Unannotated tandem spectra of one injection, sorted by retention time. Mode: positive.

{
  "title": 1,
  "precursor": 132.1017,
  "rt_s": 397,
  "mz": [132.100,86.096,74.932],
  "abundance": [74,100,13]
}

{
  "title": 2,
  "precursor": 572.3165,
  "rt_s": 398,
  "mz": [572.323,570.324,565.164,543.320,519.298,518.294,417.300,347.725,301.268,300.260,300.221,299.257,294.071,287.147,274.062,201.165,176.094,122.063],
  "abundance": [30,3,3,4,5,5,4,4,4,9,4,100,3,3,8,4,4,4]
}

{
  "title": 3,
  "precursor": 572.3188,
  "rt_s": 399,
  "mz": [572.322,569.333,554.305,536.312,518.289,518.238,511.779,507.249,495.260,300.260,299.258,288.130,274.065,238.045,220.038,158.078,136.084,129.128],
  "abundance": [37,10,5,9,26,5,5,5,5,27,100,6,18,5,8,7,7,6]
}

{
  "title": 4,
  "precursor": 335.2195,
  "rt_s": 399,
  "mz": [335.222,333.207,314.166,313.686,305.186,297.177,283.351,282.993,274.154,266.144,243.085,223.111,207.117,189.083,162.045,151.078,138.098,97.099],
  "abundance": [100,19,12,16,11,12,12,13,18,15,12,12,11,13,18,13,12,12]
}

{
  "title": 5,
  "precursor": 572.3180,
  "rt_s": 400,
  "mz": [572.322,569.373,555.306,536.291,524.295,519.301,518.293,498.152,493.761,423.344,323.270,302.155,300.263,299.258,274.063,243.034,220.034,158.081],
  "abundance": [59,12,7,13,7,10,13,7,7,7,6,6,24,100,18,7,19,8]
}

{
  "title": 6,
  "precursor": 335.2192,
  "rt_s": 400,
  "mz": [335.221,333.205,333.156,319.175,315.177,312.148,307.164,305.167,301.216,277.228,252.130,240.170,233.149,223.127,195.096,184.076,175.149,151.076],
  "abundance": [100,12,9,13,11,6,7,8,7,8,6,9,6,6,6,8,7,7]
}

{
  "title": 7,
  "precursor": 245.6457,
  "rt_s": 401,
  "mz": [244.089,241.097,236.123,234.142,234.078,226.145,225.130,216.806,203.033,197.084,191.102,181.087,179.083,177.085,135.122,117.093,109.100,107.087],
  "abundance": [19,15,29,100,15,15,46,14,14,14,26,15,15,13,14,19,17,41]
}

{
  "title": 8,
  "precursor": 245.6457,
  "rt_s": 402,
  "mz": [238.863,234.138,225.130,214.127,184.093,180.083,179.085,178.090,177.087,171.092,162.060,161.137,157.075,149.139,141.049,139.004,81.070,79.056],
  "abundance": [25,100,58,25,35,23,24,26,36,25,21,23,25,21,26,21,37,30]
}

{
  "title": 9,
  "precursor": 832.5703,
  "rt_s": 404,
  "mz": [441.280,440.277,438.196,437.193,300.261,299.258],
  "abundance": [17,81,9,30,19,100]
}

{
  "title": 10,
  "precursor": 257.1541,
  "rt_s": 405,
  "mz": [246.148,237.145,234.140,233.131,225.133,216.127,207.121,206.108,203.060,197.105,191.105,189.049,184.096,177.086,109.100,107.084,83.084,81.069],
  "abundance": [51,15,57,38,100,20,12,11,17,12,11,11,24,19,18,12,16,12]
}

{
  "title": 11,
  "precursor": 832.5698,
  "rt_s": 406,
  "mz": [441.281,440.277,440.220,439.198,438.198,437.192,300.261,299.259,268.264],
  "abundance": [16,77,4,3,13,60,13,100,5]
}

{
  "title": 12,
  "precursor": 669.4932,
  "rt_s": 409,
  "mz": [669.490,667.376,578.166,544.876,529.301,527.307,498.817,474.795,472.820,471.720,430.169,357.283,276.078,247.155,240.106,184.072,171.122,167.078],
  "abundance": [100,4,4,4,6,4,5,5,4,4,4,4,4,4,4,5,4,4]
}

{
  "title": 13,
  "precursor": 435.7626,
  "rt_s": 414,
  "mz": [435.765,433.312,431.247,422.262,416.339,379.227,357.270,299.257,268.264,249.184,210.967,205.190,203.181,191.177,189.165,173.135,118.925,109.101],
  "abundance": [23,5,5,5,5,8,7,100,20,5,4,4,10,6,5,4,4,5]
}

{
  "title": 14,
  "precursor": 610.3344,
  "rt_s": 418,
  "mz": [610.337,608.441,608.269,593.326,556.337,556.296,555.243,339.285,338.280,337.716,337.274,277.222,274.065,238.043,185.133,158.082,142.024,95.084],
  "abundance": [46,9,7,9,8,19,7,6,22,6,100,7,24,8,11,8,8,8]
}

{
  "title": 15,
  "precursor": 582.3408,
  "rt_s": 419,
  "mz": [582.343,580.302,566.343,564.337,561.302,548.327,533.299,373.285,356.255,355.266,266.041,192.065,175.060,174.055,161.133,147.064,146.060,145.100],
  "abundance": [4,7,3,6,5,4,4,8,4,35,4,100,4,23,4,5,44,4]
}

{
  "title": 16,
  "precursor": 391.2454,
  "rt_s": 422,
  "mz": [391.246,389.322,389.266,389.159,374.277,357.244,282.281,265.042,255.149,233.120,222.100,213.127,192.895,171.057,156.075,150.030,135.079,132.062],
  "abundance": [100,2,12,2,6,2,2,2,3,2,2,2,2,4,5,2,2,4]
}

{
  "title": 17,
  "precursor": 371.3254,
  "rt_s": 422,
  "mz": [371.327,369.343,369.256,355.273,354.295,341.321,336.301,323.309,305.292,300.291,294.282,277.216,264.271,252.269,227.149,173.137,93.069,85.027],
  "abundance": [90,34,21,38,17,27,16,31,19,18,25,39,25,24,17,16,17,100]
}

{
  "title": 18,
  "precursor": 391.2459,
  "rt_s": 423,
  "mz": [391.245,389.270,389.190,381.243,380.775,374.173,346.293,339.296,326.225,309.212,245.121,223.027,205.116,184.080,164.068,149.023,109.101,81.069],
  "abundance": [100,3,4,2,2,2,2,3,2,2,2,3,3,2,2,2,2,2]
}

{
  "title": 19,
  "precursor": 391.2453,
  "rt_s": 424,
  "mz": [391.244,389.285,371.136,368.659,305.048,289.144,280.091,221.119,211.079,201.150,189.127,179.069,167.071,167.036,132.068,131.115,111.080,105.071],
  "abundance": [100,2,3,2,3,2,2,2,3,2,2,2,2,5,3,3,3,5]
}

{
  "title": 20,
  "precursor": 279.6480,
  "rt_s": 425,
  "mz": [241.103,240.096,216.975,210.962,201.921,193.063,184.075,181.028,172.954,168.052,158.039,158.010,148.037,137.001,136.934,109.103,104.107,86.097],
  "abundance": [28,51,19,23,13,16,100,21,16,15,18,23,15,15,27,18,38,30]
}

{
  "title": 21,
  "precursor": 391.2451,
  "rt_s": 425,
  "mz": [391.248,389.253,389.181,370.206,358.713,349.698,347.201,315.183,306.114,275.160,226.063,195.065,177.048,169.117,149.025,147.117,146.164,79.053],
  "abundance": [100,7,4,3,4,3,6,3,5,3,5,5,4,5,11,5,4,4]
}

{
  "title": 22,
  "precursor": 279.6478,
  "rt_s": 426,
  "mz": [249.149,249.120,246.983,241.106,240.097,222.194,216.979,216.115,199.112,184.077,184.051,181.963,173.133,172.948,170.915,136.933,131.000,81.070],
  "abundance": [22,20,26,16,100,18,19,30,21,30,18,16,15,28,18,49,14,29]
}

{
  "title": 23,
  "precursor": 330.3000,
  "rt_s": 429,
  "mz": [330.303,328.230,311.289,311.126,307.178,302.297,298.675,298.175,219.204,209.107,195.843,180.099,163.147,149.140,124.995,97.062,83.084,75.060],
  "abundance": [100,13,12,9,12,8,20,20,10,11,8,8,8,8,8,8,9,8]
}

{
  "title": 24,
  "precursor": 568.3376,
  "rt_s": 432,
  "mz": [568.334,566.343,566.310,565.379,551.330,550.354,535.333,520.372,520.317,511.262,474.197,473.199,365.669,337.312,185.075,184.074,173.023,111.119],
  "abundance": [60,8,10,7,5,6,4,5,4,4,7,9,5,4,7,100,6,4]
}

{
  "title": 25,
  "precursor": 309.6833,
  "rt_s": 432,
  "mz": [307.682,307.183,306.751,301.157,299.687,299.185,298.677,298.174,297.175,295.680,287.167,281.128,266.137,248.143,234.144,228.131,226.153,206.051],
  "abundance": [23,35,14,16,26,75,39,100,19,32,18,22,17,26,13,16,13,13]
}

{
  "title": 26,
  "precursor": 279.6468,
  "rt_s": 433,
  "mz": [271.142,250.112,246.987,240.098,238.258,223.101,216.982,210.968,198.966,184.072,172.948,158.035,136.929,131.085,121.025,114.985,104.105,81.067],
  "abundance": [20,14,30,48,16,18,18,20,17,100,13,14,20,22,15,14,27,13]
}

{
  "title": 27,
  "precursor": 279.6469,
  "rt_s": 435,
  "mz": [263.239,254.991,224.164,210.967,198.966,192.957,185.092,184.075,180.952,178.075,158.986,153.011,136.928,131.004,119.088,112.990,104.107,95.082],
  "abundance": [17,20,19,32,34,18,20,100,26,18,18,22,19,35,17,27,30,24]
}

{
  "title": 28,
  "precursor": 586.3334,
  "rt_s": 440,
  "mz": [586.336,584.374,561.309,550.306,533.303,532.306,515.290,514.295,393.354,336.113,314.274,313.276,276.067,220.037,176.093,158.082,140.069,122.058],
  "abundance": [100,5,5,7,9,54,6,16,7,7,15,87,6,11,25,41,17,21]
}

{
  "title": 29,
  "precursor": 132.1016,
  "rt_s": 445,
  "mz": [132.101,86.096],
  "abundance": [56,100]
}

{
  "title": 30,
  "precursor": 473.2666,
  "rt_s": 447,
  "mz": [473.269,471.312,467.204,455.330,451.738,450.196,443.241,434.238,433.232,325.151,313.270,270.931,228.978,210.968,203.191,195.004,187.150,154.943],
  "abundance": [32,10,14,11,9,9,11,29,100,8,22,9,9,10,10,14,9,11]
}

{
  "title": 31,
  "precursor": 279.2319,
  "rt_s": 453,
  "mz": [277.150,269.133,261.216,257.151,235.143,231.150,221.198,209.150,201.928,193.952,175.115,167.080,123.116,109.098,107.080,97.103,93.073,81.070],
  "abundance": [24,20,21,21,29,25,21,44,24,22,23,21,32,34,21,21,18,100]
}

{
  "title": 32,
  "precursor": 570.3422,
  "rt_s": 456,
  "mz": [570.336,568.339,552.325,545.313,535.320,518.338,517.307,516.307,438.296,313.281,276.061,220.033,202.026,184.073,176.091,158.079,157.095,122.059],
  "abundance": [100,21,13,17,11,10,22,74,11,9,11,18,12,13,16,36,13,25]
}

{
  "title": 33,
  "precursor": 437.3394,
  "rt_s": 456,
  "mz": [437.345,435.359,435.322,435.163,423.318,420.282,391.336,357.222,284.285,266.284,219.136,201.163,191.180,177.165,175.147,161.131,121.099,109.100],
  "abundance": [100,14,19,15,15,26,32,15,31,32,17,19,46,20,15,22,17,15]
}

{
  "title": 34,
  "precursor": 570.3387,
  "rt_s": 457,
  "mz": [570.342,568.369,568.321,568.271,567.279,518.313,517.303,516.310,498.299,455.683,313.274,276.067,220.036,184.073,176.092,158.083,140.072,122.061],
  "abundance": [57,10,8,10,7,7,9,100,6,6,15,14,29,9,14,37,12,22]
}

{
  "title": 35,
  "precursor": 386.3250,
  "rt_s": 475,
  "mz": [386.320,384.320,347.269,342.302,338.216,324.294,323.193,295.274,282.279,280.264,265.277,264.269,214.955,154.884,149.046,110.099,102.053,77.993],
  "abundance": [100,49,18,28,13,15,13,12,14,22,18,63,14,14,13,14,16,16]
}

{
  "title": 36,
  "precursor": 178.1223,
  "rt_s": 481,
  "mz": [178.125,149.004,119.050],
  "abundance": [100,6,25]
}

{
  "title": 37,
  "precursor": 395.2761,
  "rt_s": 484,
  "mz": [395.274,393.266,393.203,375.291,374.178,354.286,352.677,312.119,311.106,275.170,203.136,183.117,172.069,144.102,98.103,95.081,93.070,86.093],
  "abundance": [100,9,9,11,7,8,7,6,7,10,7,8,9,9,8,7,6,6]
}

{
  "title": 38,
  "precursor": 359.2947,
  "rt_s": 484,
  "mz": [359.298,357.259,341.283,261.216,249.186,203.182,195.141,177.166,169.123,163.148,149.131,147.118,137.130,135.116,123.113,121.102,95.083,81.069],
  "abundance": [100,10,18,9,11,12,17,19,9,13,39,13,13,15,8,27,20,18]
}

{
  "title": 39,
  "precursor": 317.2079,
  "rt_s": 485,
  "mz": [317.206,315.301,315.218,314.180,306.687,306.194,302.043,300.282,294.678,256.107,253.215,247.149,215.058,214.996,206.115,203.062,201.147,128.062],
  "abundance": [100,14,16,16,16,31,16,11,22,10,14,18,22,12,11,15,12,11]
}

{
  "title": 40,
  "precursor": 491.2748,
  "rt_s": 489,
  "mz": [491.277,489.322,488.368,476.323,475.275,441.253,433.268,399.226,368.145,353.304,340.297,251.032,230.023,195.002,184.077,176.992,161.137,159.052],
  "abundance": [100,6,10,6,7,3,4,4,3,8,4,18,3,7,6,15,3,3]
}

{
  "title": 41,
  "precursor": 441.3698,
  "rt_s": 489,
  "mz": [441.374,439.355,439.293,423.365,257.224,247.206,233.190,207.175,203.181,161.131,159.116,147.114,135.116,123.114,111.080,109.101,95.084,81.070],
  "abundance": [100,22,19,22,15,19,18,16,15,22,20,20,16,13,17,27,19,13]
}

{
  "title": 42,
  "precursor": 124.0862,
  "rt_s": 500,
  "mz": [124.088,109.967,101.986],
  "abundance": [100,5,12]
}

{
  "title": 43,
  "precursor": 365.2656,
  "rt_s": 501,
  "mz": [365.263,363.300,363.250,348.320,345.333,345.279,321.152,307.163,253.142,238.166,166.098,163.074,149.023,137.056,123.043,121.097,97.099,88.116],
  "abundance": [100,13,71,5,6,14,8,6,5,5,6,12,6,8,10,5,8,6]
}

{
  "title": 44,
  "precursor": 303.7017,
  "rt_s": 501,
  "mz": [301.702,301.199,293.196,292.695,292.192,291.923,289.693,281.187,272.181,260.170,251.166,242.164,238.156,233.157,175.149,161.046,147.116,97.990],
  "abundance": [8,12,10,47,100,5,15,16,8,5,9,6,5,7,5,12,6,7]
}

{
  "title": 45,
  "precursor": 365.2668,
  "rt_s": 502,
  "mz": [365.269,363.333,363.291,363.252,346.279,345.279,342.759,336.273,332.145,327.291,248.161,235.859,177.093,139.068,137.061,123.119,123.042,113.061],
  "abundance": [100,8,26,96,10,15,6,6,6,6,6,10,6,10,10,8,29,7]
}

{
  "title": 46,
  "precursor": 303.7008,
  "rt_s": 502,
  "mz": [302.146,301.699,301.199,294.191,293.195,292.695,292.193,290.192,289.691,281.189,272.182,260.172,251.168,97.992],
  "abundance": [4,4,7,4,11,40,100,6,9,13,5,8,4,9]
}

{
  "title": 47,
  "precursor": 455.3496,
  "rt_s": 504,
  "mz": [455.346,453.334,437.346,409.351,261.189,247.210,235.172,233.191,208.184,203.179,201.162,189.163,177.166,163.150,135.114,123.118,121.103,95.085],
  "abundance": [100,40,42,41,45,35,30,33,33,44,43,30,30,38,40,27,28,59]
}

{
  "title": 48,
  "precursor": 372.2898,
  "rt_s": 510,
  "mz": [372.287,370.274,269.228,223.150,201.163,187.147,185.132,175.145,169.103,159.118,145.100,135.117,133.101,131.084,119.085,117.071,95.085,93.075],
  "abundance": [100,54,38,32,55,55,40,58,29,43,44,35,41,30,47,51,48,30]
}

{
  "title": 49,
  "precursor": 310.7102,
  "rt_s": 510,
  "mz": [309.138,308.708,308.204,300.206,299.704,299.201,298.191,296.690,293.268,292.264,288.700,269.161,266.153,264.268,240.163,231.163,161.130,97.994],
  "abundance": [15,16,39,15,42,100,14,14,29,94,15,20,26,16,37,14,12,16]
}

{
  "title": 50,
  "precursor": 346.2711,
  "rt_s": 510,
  "mz": [346.274,326.664,326.303,307.124,299.154,294.182,272.131,246.141,241.124,219.089,196.117,179.146,135.115,135.081,116.045,113.997,97.028,87.042],
  "abundance": [100,3,19,4,4,3,4,5,8,3,5,14,4,4,4,5,8,3]
}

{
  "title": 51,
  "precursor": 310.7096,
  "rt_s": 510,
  "mz": [309.132,308.704,308.205,300.204,299.702,299.202,296.700,293.265,292.265,287.697,278.169,275.153,249.171,241.167,240.164,135.119,116.002,97.991],
  "abundance": [26,15,40,23,42,100,8,11,61,11,10,8,18,10,60,10,9,13]
}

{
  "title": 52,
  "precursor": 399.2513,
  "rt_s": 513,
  "mz": [399.248,397.398,397.352,388.259,380.336,379.225,366.753,347.241,327.164,318.337,268.237,260.165,247.135,245.189,154.969,130.053,103.055,93.067],
  "abundance": [100,14,16,7,5,6,6,9,6,5,7,7,6,6,7,5,6,5]
}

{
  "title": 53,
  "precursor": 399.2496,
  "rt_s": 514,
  "mz": [399.252,397.383,397.339,397.301,368.100,357.242,357.216,335.190,317.174,299.113,247.134,158.893,151.147,137.059,133.100,121.105,116.072,84.052],
  "abundance": [100,11,11,14,10,9,10,14,11,11,9,16,13,10,10,9,9,9]
}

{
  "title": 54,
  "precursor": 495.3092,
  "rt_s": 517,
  "mz": [495.303,477.292,375.246,355.328,338.243,327.198,322.663,247.052,230.041,229.043,189.162,173.022,171.119,171.035,155.010,149.135,103.072,98.985],
  "abundance": [100,11,14,17,10,11,9,18,12,41,10,99,13,12,99,9,17,48]
}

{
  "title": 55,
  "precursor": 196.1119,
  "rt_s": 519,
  "mz": [196.114,191.102,169.013,167.024,161.131,149.131,149.012,135.116,135.042,131.001,121.099,113.937,94.075],
  "abundance": [100,10,14,32,10,13,30,17,13,25,13,6,11]
}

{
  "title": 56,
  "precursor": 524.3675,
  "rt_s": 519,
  "mz": [524.369,521.335,521.253,506.366,498.989,481.366,479.328,461.331,421.276,341.301,341.275,294.676,288.109,242.045,184.073,155.007,125.000,104.106],
  "abundance": [100,5,6,6,4,19,4,5,5,5,4,5,4,5,62,5,10,18]
}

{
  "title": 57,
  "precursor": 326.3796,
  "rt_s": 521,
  "mz": [326.378,324.289,309.278,279.078,271.296,242.153,214.184,200.153,187.227,186.219,184.210,184.077,181.093,179.071,172.137,151.110,131.083,81.071],
  "abundance": [100,11,2,2,1,1,1,1,2,7,2,2,1,1,1,1,1,1]
}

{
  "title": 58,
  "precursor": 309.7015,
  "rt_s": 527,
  "mz": [307.694,307.198,299.201,298.697,298.194,296.195,295.689,287.688,266.170,257.169,248.163,239.157,230.150,211.070,151.077,123.115,97.990,95.085],
  "abundance": [15,35,30,56,100,10,14,8,8,12,24,29,18,8,9,10,13,7]
}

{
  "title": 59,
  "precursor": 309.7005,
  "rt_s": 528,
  "mz": [307.697,307.194,299.697,299.203,298.695,298.193,295.694,287.188,286.688,257.167,248.158,239.155,230.153,219.177,217.162,162.137,135.117,97.992],
  "abundance": [20,37,9,44,100,95,31,12,25,39,29,38,16,13,9,10,11,17]
}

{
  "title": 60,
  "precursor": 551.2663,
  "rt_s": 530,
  "mz": [551.264,549.388,537.240,536.244,524.276,523.273,508.250,507.240,463.222,462.210,450.236,436.221,435.211,422.236,421.230,421.199,407.228,184.076],
  "abundance": [100,2,2,3,8,10,4,3,3,3,4,4,4,2,3,3,5,5]
}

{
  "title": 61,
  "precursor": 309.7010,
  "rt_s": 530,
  "mz": [307.198,299.693,299.197,298.693,298.192,297.696,286.875,286.690,280.169,279.190,253.185,249.152,248.165,239.157,168.070,161.940,155.090,141.024],
  "abundance": [52,7,15,50,100,7,8,23,8,7,7,11,9,40,10,9,7,7]
}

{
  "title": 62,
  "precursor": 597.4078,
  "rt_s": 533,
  "mz": [597.415,595.381,594.444,527.275,421.364,403.358,371.279,362.310,355.215,297.163,283.062,282.060,237.148,194.042,124.049,123.042,99.042,84.078],
  "abundance": [100,11,10,12,9,22,10,10,12,10,10,10,9,10,12,30,67,12]
}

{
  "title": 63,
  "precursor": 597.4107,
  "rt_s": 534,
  "mz": [597.413,595.383,594.317,578.310,573.336,557.304,543.359,507.356,497.379,496.254,449.204,445.358,421.364,403.358,241.201,152.078,140.070,99.040],
  "abundance": [100,6,4,4,5,9,10,4,5,5,5,5,5,14,5,8,7,26]
}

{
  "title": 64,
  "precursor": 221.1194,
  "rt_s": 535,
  "mz": [221.117,218.160,202.162,200.018,199.126,189.125,167.037,153.072,149.012,147.110,132.005,131.084,131.004,121.094,97.102,91.054,81.072,79.052],
  "abundance": [100,24,15,10,12,13,15,15,42,12,12,13,30,15,12,13,15,11]
}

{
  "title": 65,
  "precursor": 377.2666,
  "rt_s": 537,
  "mz": [377.266,375.759,375.263,375.196,374.764,359.296,359.200,338.214,337.207,244.153,206.123,168.021,167.022,149.013,136.051,136.001,131.001,123.030],
  "abundance": [100,5,15,2,13,2,2,4,2,2,3,1,2,3,1,2,2,2]
}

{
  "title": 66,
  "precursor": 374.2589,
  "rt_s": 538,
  "mz": [374.257,355.215,338.202,337.206,319.208,263.233,243.145,223.048,206.127,197.120,191.178,167.024,151.148,149.011,131.001,121.033,112.026,95.083],
  "abundance": [100,4,6,24,2,4,5,5,3,2,3,5,3,11,10,3,6,2]
}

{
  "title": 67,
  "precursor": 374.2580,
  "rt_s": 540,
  "mz": [374.260,355.220,339.201,338.206,337.204,319.190,263.237,245.225,243.146,206.125,197.120,167.022,149.013,131.003,112.030,109.103,97.101,95.084],
  "abundance": [100,4,4,5,39,9,13,5,9,10,5,13,23,13,10,5,4,7]
}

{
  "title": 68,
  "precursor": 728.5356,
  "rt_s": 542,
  "mz": [552.912,552.398,551.898,551.398,378.270,377.264,375.262,374.760,374.259,338.205,337.203,319.193,263.235,245.225,243.145,206.126,197.118,131.003],
  "abundance": [3,9,34,55,8,30,12,52,100,8,13,6,4,3,14,11,4,3]
}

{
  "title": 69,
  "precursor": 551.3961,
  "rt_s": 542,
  "mz": [551.394,523.270,375.262,374.758,374.258,355.208,338.206,337.203,263.242,245.230,243.142,206.125,197.118,149.011,131.003,121.031],
  "abundance": [6,4,10,40,100,5,5,17,4,4,9,14,10,8,9,4]
}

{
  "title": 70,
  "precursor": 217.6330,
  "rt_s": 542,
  "mz": [215.126,206.866,206.126,197.120,183.120,167.023,158.158,151.143,149.012,137.095,131.002,125.130,123.116,121.101,112.993,104.981,97.103,81.068],
  "abundance": [14,6,100,46,12,49,7,6,67,6,82,5,21,11,7,7,13,5]
}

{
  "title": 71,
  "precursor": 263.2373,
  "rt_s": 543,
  "mz": [263.238,261.157,245.224,241.155,240.149,206.124,204.161,189.154,165.164,161.139,158.928,137.131,133.102,123.118,114.037,95.085,93.070,81.068],
  "abundance": [100,7,17,9,6,9,10,7,10,10,7,11,8,7,8,15,15,7]
}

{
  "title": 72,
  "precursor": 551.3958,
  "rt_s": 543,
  "mz": [551.390,548.379,398.268,375.262,374.762,374.259,337.208,319.195,313.276,243.144,208.122,206.134,197.123,131.001,123.117],
  "abundance": [10,3,3,11,49,100,19,3,3,11,4,7,9,8,4]
}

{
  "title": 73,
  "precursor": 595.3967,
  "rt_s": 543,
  "mz": [595.398,593.387,592.363,573.344,493.242,455.348,418.288,415.802,415.250,374.758,374.256,244.143,202.130,197.122,193.068,180.188,137.062,97.026],
  "abundance": [100,13,19,9,9,8,9,8,11,18,21,8,10,14,8,10,8,32]
}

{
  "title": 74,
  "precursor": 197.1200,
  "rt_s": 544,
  "mz": [197.117,176.155,175.146,167.020,154.135,149.012,137.130,134.997,131.002,112.991,111.118,98.975,97.099,97.063,95.084,83.085,81.071,79.055],
  "abundance": [44,12,11,53,15,100,22,13,40,30,27,13,15,21,45,14,12,33]
}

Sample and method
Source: Mus musculus
MS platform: maXis
Preparation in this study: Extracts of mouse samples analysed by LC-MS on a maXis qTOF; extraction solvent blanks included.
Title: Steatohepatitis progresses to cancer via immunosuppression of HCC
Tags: HCC, NAFLD, NASH
MassIVE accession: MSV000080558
